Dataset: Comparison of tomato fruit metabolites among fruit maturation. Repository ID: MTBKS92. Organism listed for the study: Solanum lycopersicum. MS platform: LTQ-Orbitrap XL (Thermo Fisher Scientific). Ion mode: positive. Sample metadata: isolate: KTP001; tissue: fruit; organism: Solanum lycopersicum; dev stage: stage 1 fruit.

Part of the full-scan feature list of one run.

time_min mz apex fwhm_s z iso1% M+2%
97.99 154.967 9.3e4 13 - - -
97.99 291.885 9.2e4 6 - - -
97.99 199.204 6.3e4 10 - - -
97.99 195.993 6.3e4 15 - - -
97.99 110.008 5.9e4 15 - - -
97.99 248.863 5.0e4 6 - - -
97.99 119.014 4.5e4 11 - - -
97.99 103.956 4.5e4 10 - - -
97.99 417.847 4.2e4 6 - - -
97.99 577.985 3.4e4 17 - - -
97.99 578.014 3.3e4 15 - - -
97.99 101.509 3.1e4 8 - - -
97.99 577.889 3.0e4 6 - - -
97.99 577.947 3.0e4 15 - - -
98.01 183.986 3.8e4 34 - - -
98.01 327.121 3.7e4 17 - - -
98.01 130.526 3.6e4 8 - - -
98.04 180.990 7.5e4 41 - - -
98.04 246.862 7.3e4 20 - - -
98.04 163.991 5.9e4 15 - - -
98.04 235.175 4.7e4 39 - - -
98.04 285.893 3.4e4 16 - - -
98.04 142.959 3.2e4 32 - - -
98.06 140.951 4.2e4 25 - - -
98.06 111.968 4.2e4 30 - - -
98.06 150.020 4.0e4 36 - - -
98.09 172.956 1.2e5 24 - - -
98.09 154.990 1.2e5 32 - - -
98.09 173.030 1.1e5 67 - - -
98.09 199.202 6.8e4 27 - - -
98.09 147.031 5.7e4 69 - - -
98.09 174.953 4.5e4 24 - - -
98.09 239.995 3.9e4 45 - - -
98.09 578.263 3.0e4 10 - - -
98.12 131.930 4.3e4 20 - - -
98.15 127.039 2.1e5 45 - - -
98.15 249.939 7.0e4 35 - - -
98.15 327.098 5.1e4 17 - - -
98.15 110.522 4.5e4 17 - - -
98.15 120.969 3.9e4 34 - - -
